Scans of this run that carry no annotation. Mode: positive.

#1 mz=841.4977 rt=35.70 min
337.2737 100
407.2556 91
505.2321 83
385.2738 76
120.9662 60
457.2325 53
184.0733 42
171.1379 26
283.2632 22
359.2558 21
195.0027 12
284.2666 9
227.2002 7
658.5080 6
172.1414 5
487.2202 5
95.0856 4
439.2212 4

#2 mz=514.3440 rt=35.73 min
458.4061 100
402.3177 18
497.4052 3
496.4885 2

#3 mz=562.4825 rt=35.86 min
503.4945 100
504.4983 42
544.6116 24
545.6043 20
543.9607 9
426.4794 8
502.5801 6

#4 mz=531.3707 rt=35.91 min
513.4876 100
473.3588 37
514.4453 29
486.4088 15
495.5433 15
519.9846 14
522.2882 11
281.3190 11
456.4918 10
395.6958 9
503.3900 8
467.8612 8
499.5952 8
512.5455 8
471.3625 7
333.3568 7
468.7953 7
460.8849 7

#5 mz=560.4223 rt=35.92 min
473.4314 100
542.6675 60
515.5014 26
543.4866 22
502.5708 18
541.7485 14
500.5198 11
525.5490 9
501.4549 7
307.2781 7
524.6015 6
497.4242 6
334.3356 6
458.8363 6
516.6281 6
425.5147 6
479.6595 5
441.4756 5

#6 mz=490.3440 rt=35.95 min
473.5005 100
472.4368 87
431.4084 23
454.9548 17
432.4133 17
449.3948 16
433.5109 14
426.8736 12
430.3777 11
434.4001 10
456.4637 9
481.5011 9
373.0255 9
403.3498 9
377.3555 9
409.3154 8
359.2349 8
418.4065 7

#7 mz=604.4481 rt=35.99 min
132.1017 100
586.3863 40
545.5829 15
587.3969 14
544.5366 9
569.5508 5
528.4591 4
473.4334 4
560.6056 3
546.8591 3
568.8086 3
558.5880 2
559.3638 2

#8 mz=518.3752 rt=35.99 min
417.2558 100
361.1931 65
473.3182 52

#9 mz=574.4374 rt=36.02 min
557.5425 100
556.5513 71
516.5270 63
473.3933 43
311.3487 34
279.2443 23
555.6027 20
518.5261 18
539.5399 17
517.5335 15
515.4693 13
389.4512 9
538.5905 9
529.6118 9
301.3146 8
277.2767 8
497.4939 7
542.5546 7

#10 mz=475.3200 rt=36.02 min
363.1991 100
362.1963 63
419.2617 30
306.1334 14
307.1364 10
361.1933 10
418.2580 8
305.1284 3
475.3264 3

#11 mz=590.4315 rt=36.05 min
573.5343 100
572.6315 45
582.3206 9
545.5781 7
544.6469 7
571.6370 6
530.5606 6
532.6471 5
554.6808 5
531.5480 5
558.6265 4
255.2313 4
474.6684 3
527.6744 2
534.0429 2
581.2688 2
467.5479 2

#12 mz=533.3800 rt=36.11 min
501.3981 100
515.5018 97
474.4088 69
445.4480 33
473.4639 27
497.5406 23
525.1118 16
516.4430 15
475.5790 12
514.6823 10
417.3810 9
402.3951 9
265.2185 7
439.4221 6
435.3764 6
407.3908 6
487.4540 5
489.2724 5

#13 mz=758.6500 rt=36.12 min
285.3573 100
286.3425 33
184.0895 23
617.6276 9
503.1457 7
281.0996 6
740.7086 5
429.1448 4
184.8991 2

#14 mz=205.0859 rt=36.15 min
205.0882 100
163.9698 88
161.1320 54
137.8792 44

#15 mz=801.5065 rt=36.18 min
184.0733 100
337.2738 37
801.5004 25
185.0772 10
155.0107 7
660.4636 7
573.4664 6
311.2373 6
727.4669 5
385.2750 5
95.0858 5
465.2379 4
293.2265 4
109.1018 3
783.4909 3
647.5003 3
163.1478 2
186.0778 2

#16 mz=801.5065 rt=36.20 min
783.6613 100
337.2794 40
465.2774 14
660.7389 13
727.6072 12
385.4275 10
647.7163 8
709.6235 8
184.0487 7
784.7795 6
765.7600 6
743.5752 5
573.6014 5
745.6075 4
311.2333 4
607.5721 4
701.6885 3
555.4746 3

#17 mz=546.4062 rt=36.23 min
529.4592 100
473.3674 89
528.5176 53
487.4559 19
488.4363 8
500.8206 7
511.4284 6
510.5050 5
527.5259 5
417.3666 4
490.4853 3
534.6084 3
403.4469 3
415.3904 3
489.6561 3
530.2719 3
447.3499 3
516.5040 3

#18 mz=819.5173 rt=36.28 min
184.0732 100
636.4683 16
185.0770 15
337.2741 12
819.5157 10
647.5020 5
311.2355 4
385.2771 4
186.0778 3
635.4557 3
104.1068 2
125.0002 2
173.0203 2

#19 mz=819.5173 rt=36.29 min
801.7643 100
719.6932 68
760.6261 33
679.6268 26
647.6177 19
337.3770 13
718.7164 11
385.3600 9
783.7394 8
678.8469 7
184.0922 7
721.7809 6
634.7805 6
361.3614 5
483.3948 5
802.6444 5
283.2872 4
678.1223 4

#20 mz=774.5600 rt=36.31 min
756.6787 100
633.6411 20
184.0463 19
757.6072 5
185.0679 3

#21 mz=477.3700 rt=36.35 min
459.5172 100
460.4385 37
419.3786 17
421.3788 17
420.4844 11
441.4568 10
417.3792 7
151.1531 7
403.4950 7
123.1637 4
445.5468 3
281.2440 3
125.1493 3
389.3960 3
223.2712 3
137.1192 3
365.3488 3
165.2066 2

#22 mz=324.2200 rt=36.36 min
279.2588 100
306.2986 54
268.3164 19
307.3241 19
240.2543 18
198.1938 8
265.2994 8
266.2343 7
110.1161 5
165.1994 5
180.9871 4
162.1025 4
126.0927 3
288.2704 3
206.1526 3
250.2499 2
231.2784 2
207.2156 2

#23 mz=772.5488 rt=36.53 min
184.0311 100
754.6179 25
631.5507 16
713.6506 7
755.6174 5
613.7249 3
589.5424 3
736.6342 3
496.4968 2

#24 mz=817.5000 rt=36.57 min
481.3194 100
457.2971 68
799.6359 19
383.2925 8
359.2643 3
184.0250 3
337.2933 3

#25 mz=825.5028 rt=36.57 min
184.0732 100
825.5046 31
185.0769 12
311.2362 6
361.2733 5
385.2720 3
155.0105 3
597.4677 2
129.0551 2

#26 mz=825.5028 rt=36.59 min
807.6685 100
684.7047 27
385.3349 12
789.7275 12
361.3274 12
184.0014 11
766.6670 10
751.4663 8
666.6558 8
671.7118 8
765.6373 8
733.5464 7
808.5891 7
597.5660 6
269.2105 5
640.6651 4
769.6605 4
683.5979 3

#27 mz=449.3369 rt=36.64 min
431.4144 100
432.3769 23
389.3625 11
391.3786 10
151.1724 6
403.4414 5
123.1525 5
393.2809 4
419.6855 4
307.3580 4
405.4174 4
371.2623 4
193.1902 3
109.1363 3
253.2074 3
390.4599 3
139.0612 3
291.3161 3

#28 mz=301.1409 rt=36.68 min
283.3287 100
241.2130 30
255.2727 30
271.3113 28
259.2636 20
256.3102 19
265.2963 18
282.2909 17
203.0944 14
227.2776 13
243.2484 13
231.2372 11
212.8381 8
245.2017 8
219.0511 7
199.2505 7
192.1658 6
111.0151 6

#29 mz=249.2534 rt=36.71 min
132.1385 100
118.1229 31
173.0365 4

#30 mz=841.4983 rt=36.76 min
457.2331 100
184.0735 76
481.2328 64
505.2325 32
337.2740 21
841.4875 16
385.2741 15
120.9663 15
195.0030 12
383.2563 11
361.2746 11
439.2228 10
407.2561 10
463.2220 8
487.2219 5
185.0770 5
176.9925 5
359.2565 3

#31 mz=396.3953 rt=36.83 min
378.4129 100
379.3677 56
350.3439 20
336.3260 19
337.3779 14
361.3929 8
321.1099 6
151.1099 5
364.2658 5
351.1572 5
225.1592 5
341.2785 5
323.3153 4
333.6886 4
253.2499 4
325.1897 4
287.2769 4
152.0960 4

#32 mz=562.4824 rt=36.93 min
544.5811 100
545.5601 54
503.5446 45
504.4871 25
502.5972 17
535.2663 15
517.6076 11
526.4858 11
475.3846 10
527.5414 9
506.3827 8
501.8012 8
519.5474 8
507.5624 6
476.5148 5
383.2523 5
474.5729 5
279.1963 5

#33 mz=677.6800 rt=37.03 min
677.6724 100
659.6975 73
184.1164 49
304.3697 32
660.5793 31
621.5750 22
341.2702 21
641.8008 13
617.6571 11
658.6960 9
642.5721 8
565.2536 8
603.5013 8
645.4985 8
619.7441 7
254.3011 7
589.5621 6
579.2045 6

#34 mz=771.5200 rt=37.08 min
184.0731 100
599.5015 40
337.2741 20
185.0765 13
673.5276 10
617.5148 7
525.4616 4
543.4795 4
384.3706 3
173.0204 3
384.2545 3
581.4837 3
561.7860 3
434.2454 3
634.4213 2
679.4548 2
98.9847 2

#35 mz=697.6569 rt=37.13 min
680.2966 100
599.6933 27
518.6214 18
600.6732 11
637.7744 10
360.3614 10
681.7218 9
364.3687 7
638.6848 6
184.1284 6
573.5620 6
680.9583 5
509.6997 5
442.2925 5
621.5958 5
567.3834 5
683.7056 5
578.7919 5

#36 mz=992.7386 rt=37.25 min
631.5784 100
975.8396 76
645.6343 71
641.5131 58
627.5165 54
291.2113 47
649.7610 44
659.5101 38
277.2265 33
939.8650 33
355.3716 29
613.5673 28
921.8638 28
521.4950 28
295.3232 27
519.5389 25
903.8612 23
957.9167 22

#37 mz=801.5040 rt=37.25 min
184.0733 100
337.2739 15
801.5034 14
185.0771 13
155.0105 12
311.2363 7
647.5018 6
95.0856 6
573.4697 5
293.2263 5
125.0001 5
133.1011 5
727.4670 4
119.0859 4
121.1009 4
269.2256 4
385.2764 4
109.1013 4

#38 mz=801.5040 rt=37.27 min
783.6515 100
337.3088 15
727.6115 11
647.5977 11
361.3324 8
184.1371 8
709.5814 8
385.3995 8
573.5500 7
660.6290 7
765.6802 5
745.6729 4
642.5939 4
784.5098 4
616.6251 3
311.3445 3
555.4835 3
293.3522 3

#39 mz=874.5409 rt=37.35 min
689.8018 100
856.6919 37
787.6567 8
816.8173 7
815.8578 7
814.9363 6
857.5912 5
184.2055 3
575.9380 3
496.5226 3
648.9254 3
697.5962 2
537.4337 2
845.3909 2

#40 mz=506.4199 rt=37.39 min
488.5571 100
489.5821 24
419.3365 17
447.3786 11
409.4784 9
471.4931 9
461.5012 8
497.8896 8
448.4903 6
474.5735 5
436.2658 4
408.4192 4
443.4293 4
460.5644 4
478.5385 4
402.3574 3
462.4485 3
336.7566 3

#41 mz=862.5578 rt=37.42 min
803.6438 100
844.7017 77
485.3155 57
509.2820 41
461.2722 38
845.7557 34
677.7191 30
775.5752 19
804.5576 18
802.8247 16
818.8259 13
520.6483 10
284.3055 10
819.5796 9
525.4919 8
184.0488 7
826.7155 7
522.4987 6

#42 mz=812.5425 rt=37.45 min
627.5917 100
794.7100 75
700.7400 64
184.0674 43
671.7125 20
753.6450 6
725.7549 5
795.7139 5
485.3109 4
632.6475 4
735.6262 4
769.6066 3
780.6664 3
628.2046 3
584.6959 2
714.6427 2
526.5834 2
208.0275 2

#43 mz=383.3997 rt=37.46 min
365.3796 100
366.3957 18
347.4025 9
163.1682 9
271.3217 8
327.3484 6
325.2681 6
239.3019 5
339.4054 5
157.1352 5
151.1591 4
189.2277 4
248.2655 4
203.2092 3
337.4187 3
175.2051 3
322.8159 3
211.1965 3

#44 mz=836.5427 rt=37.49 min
651.6327 100
777.7261 20
818.6243 18
184.0448 7
793.6841 6
749.6770 5
819.5704 5
482.2307 5
695.7560 4
738.5765 4
778.7528 4
357.1363 4
776.7653 3
367.4277 3
481.2744 3
804.7043 2
800.5576 2

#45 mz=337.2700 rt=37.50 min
321.3690 100
303.3624 54
254.2650 4
177.1504 4
223.2517 3
142.1542 3
170.2099 2
184.1765 2
111.0932 2
198.1954 2
233.2128 2

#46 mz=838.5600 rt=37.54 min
820.6925 100
653.6445 71
779.6315 26
461.2622 20
485.3327 19
496.4439 16
184.0495 15
580.4628 9
697.6334 9
802.6564 8
821.6597 8
478.4741 6
620.6052 4
780.6481 4
778.7310 3
764.6279 3
483.2052 2
795.7435 2

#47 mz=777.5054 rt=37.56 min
184.0732 100
777.5036 30
337.2731 19
549.4659 17
155.0104 16
185.0766 11
703.4708 11
623.5027 8
531.4555 7
685.4600 7
339.2891 6
287.2366 5
269.2272 5
636.4645 5
759.4993 4
285.2226 4
189.1629 4
361.2742 3

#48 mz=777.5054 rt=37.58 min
759.6544 100
337.3202 24
703.6486 23
685.6731 10
361.3384 10
623.5717 8
549.5809 7
721.7153 7
605.6201 4
760.6121 4
184.1144 4
531.6530 3
659.6512 3
636.6301 3
653.6190 3
473.4264 3
359.3506 2
591.5867 2

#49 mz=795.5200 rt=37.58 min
184.0732 100
612.4662 20
185.0767 13
338.2781 12
120.9662 12
337.2714 10
339.2835 8
124.9999 6
623.5034 5
95.0850 3
104.1070 3
155.0106 2
135.1182 2
605.0771 2
328.1973 2
735.6638 2
199.1488 2
596.0275 2

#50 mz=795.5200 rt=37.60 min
777.6428 100
736.5885 42
623.6509 30
459.3624 28
458.4397 27
457.3539 22
654.5449 16
337.3159 15
361.3251 12
759.6206 12
184.0729 11
697.7068 9
735.5718 8
778.6732 7
721.6975 7
359.2796 7
456.3646 6
461.3521 6

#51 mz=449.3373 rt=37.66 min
431.5103 100
432.3873 15
413.4917 12
389.4073 10
123.1125 7
371.3187 5
440.8286 4
239.2729 3
379.3885 3
181.2265 2
165.1976 2
417.4475 2
109.1448 2
335.3711 2
433.3108 2
218.2245 2

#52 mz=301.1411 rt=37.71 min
282.7386 100
284.2245 43
265.0733 39
264.2287 26
217.2198 24
241.3013 24
187.1759 23
215.2248 22
259.2906 22
245.2375 21
189.2115 20
171.1224 18
260.1419 15
231.2204 15
243.0945 12
219.1600 12
213.1450 11
155.1837 11

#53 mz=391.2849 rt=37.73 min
279.1151 100
149.0110 94
113.0703 36
260.9792 22
167.0071 20
373.3835 4

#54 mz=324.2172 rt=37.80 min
279.2009 100
306.3119 55
307.2310 24
280.0453 10
111.1250 7
222.2548 6
264.3185 5
282.3125 4
283.2880 3
266.3307 3
212.2662 3
184.2031 2

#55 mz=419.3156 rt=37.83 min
275.1124 100
127.1094 81
293.1848 62
85.1116 27
149.0341 12
274.0296 4

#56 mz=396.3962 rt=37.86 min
323.3911 100
378.3942 53
354.3931 36
379.4200 19
324.3814 18
337.3672 10
338.3978 6
350.3571 6
351.3219 5
368.4117 5
321.3339 4
308.8709 3
341.3998 3
339.4172 2
340.3839 2

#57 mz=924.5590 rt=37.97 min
906.8280 100
837.6451 48
839.6206 42
739.8409 42
502.7577 42
665.6452 32
906.0876 31
907.7249 29
804.8396 29
664.7260 28
892.7770 25
811.1781 22
682.6400 19
866.9332 19
826.7063 19
722.6710 18
864.7551 18
596.5017 18

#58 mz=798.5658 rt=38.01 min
780.6633 100
184.0277 61
657.6176 22
739.6698 8
762.5435 5
781.6652 4
639.6187 4
185.0424 3
407.2713 3
613.5909 3
789.6857 3
580.6083 3
618.4906 3
339.3230 2
615.6277 2
754.6274 2
737.6426 2

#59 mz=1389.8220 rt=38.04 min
1302.5551 100
1035.8613 75
1164.1110 55
1186.8759 53
1304.9185 51
929.6945 45
1288.8186 41
837.7196 41
1266.9518 40
1359.7694 36
896.6447 36
1184.8701 35
1040.8948 34
937.5480 34
1079.8535 33
1301.2316 33
1162.8080 30
1037.8682 30

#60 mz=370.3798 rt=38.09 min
352.3887 100
325.3710 35
353.3193 21
296.2966 8
326.3230 7
341.3165 6
257.2771 5
300.1826 5
201.9137 5
311.2240 4
313.3584 4
211.0782 4
123.1527 4
254.3022 3
328.2896 3
233.1927 3
301.3164 3
314.2703 2

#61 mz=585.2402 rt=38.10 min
568.1917 100
211.2139 21
340.0709 15
566.8601 8
568.8046 6

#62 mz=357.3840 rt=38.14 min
339.3978 100
245.2699 39
313.3091 31
340.4083 20
297.3313 9
133.0644 7
298.2610 7
314.1145 6
341.1702 6
209.1672 6
203.2430 6
329.3920 6
161.1913 4
270.2740 3
231.2930 3
300.7192 3
175.2090 3
259.0439 3

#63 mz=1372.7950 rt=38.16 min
989.1730 100
1355.0712 90
1316.7306 79
1227.8043 75
938.6122 66
1034.6758 63
1171.9761 59
1354.4587 58
939.5472 46
1363.3311 45
748.5566 43
723.3726 41
1065.4885 41
1207.2100 39
816.6179 36
1068.4706 35
1297.0819 34
1292.8268 31

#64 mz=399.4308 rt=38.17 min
111.0441 100
199.0730 71
129.0545 64
371.0686 51
101.0599 48
231.1743 42
381.3155 39
324.3618 30
381.3871 22
305.0574 20
299.1586 18
311.2925 17
143.0106 17
313.3304 16
175.1120 15
309.8872 13
155.9455 13
101.0962 13

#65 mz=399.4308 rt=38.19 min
299.2541 100
255.2458 84
381.4629 52
273.2870 20
231.2927 15
382.4410 13
199.1939 13
129.0074 12
353.1481 6
339.4005 5
363.4091 4
313.3843 4
357.3481 3
371.2654 3
355.0096 3
111.1040 3
356.0260 3
341.3810 3

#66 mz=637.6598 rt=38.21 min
581.5268 100
619.5394 77
629.0830 40
620.5277 33
629.7032 24
582.4973 23
579.6757 20
561.5822 14
601.6630 14
577.6360 12
313.3729 11
525.2916 9
549.5704 9
405.7076 8
328.3203 7
493.9638 6
605.6063 6
437.0739 6

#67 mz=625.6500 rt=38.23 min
607.5463 100
567.5103 32
608.5043 24
315.3864 16
565.4911 13
581.9946 10
617.3458 7
477.4018 7
544.6774 6
533.5605 6
285.3192 5
549.7021 5
568.5624 5
269.1895 4
337.2633 4
267.2908 4
590.7178 4
452.6942 4

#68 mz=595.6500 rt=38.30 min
184.0732 100
539.2554 45
185.0768 19
483.1908 7
540.2562 6
464.4467 4
577.4449 3
502.1030 3
285.2092 3
95.0859 2
104.1066 2

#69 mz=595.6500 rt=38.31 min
577.5419 100
539.3471 65
578.5477 31
184.0282 29
540.3431 19
537.5233 11
564.6231 7
185.1078 6
535.5926 6
550.6973 5
464.5256 5
536.4385 5
560.5555 4
587.1859 4
465.3896 4
521.4951 4
483.3875 4
482.4732 3

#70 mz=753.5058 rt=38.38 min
735.7321 100
679.5999 38
337.3313 26
697.6184 24
661.6005 15
599.6400 15
655.6505 12
283.3216 10
581.6195 5
736.5657 5
227.2265 5
612.6211 4
567.5959 4
392.4000 3
563.7416 3
507.6833 3
171.1723 3
553.5350 3

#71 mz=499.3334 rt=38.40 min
443.2713 100
499.3333 15
387.2088 13

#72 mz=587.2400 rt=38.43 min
570.3258 100
569.6746 70
211.1661 16
529.4934 13
296.0042 9
568.5685 8
342.0275 8
498.9839 6
471.0252 5
527.4791 5
235.0582 4
247.1875 4
319.3827 4
500.4679 4
541.4520 4
341.0963 4
351.4030 4
354.2926 3

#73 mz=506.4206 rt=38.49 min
488.4834 100
489.5021 28
419.3210 16
447.4073 11
448.4104 11
446.4405 9
409.4526 9
470.5247 8
490.4413 7
350.3936 6
464.7228 5
462.5085 5
450.4312 5
461.4726 4
471.5332 4
389.3773 4
420.4891 4
443.4866 4

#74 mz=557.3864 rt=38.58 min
173.1646 100
133.0854 82
539.4443 67
123.1172 57
123.0802 54
109.1008 50
283.2609 36
538.4482 36
149.0603 34
346.8694 32
466.9248 31
149.1308 30
267.1116 30
193.8042 27

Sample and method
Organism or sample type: Mus musculus; MERS coronavirus
Instrument: LTQ Orbitrap Velos
Preparation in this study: MPLEx chloroform/methanol extraction of lung homogenate; lipid (organic) phase analysed by LC-MS/MS on an LTQ Orbitrap Velos, positive mode, HSS T3 column.
Dose: 5x10^6 pfu
Strain: C57BL/6J-hDPP4
Time: day 7
Material: lung
Treatment: icMERS-CoV MA1 infection, 5x10^6 pfu
Method: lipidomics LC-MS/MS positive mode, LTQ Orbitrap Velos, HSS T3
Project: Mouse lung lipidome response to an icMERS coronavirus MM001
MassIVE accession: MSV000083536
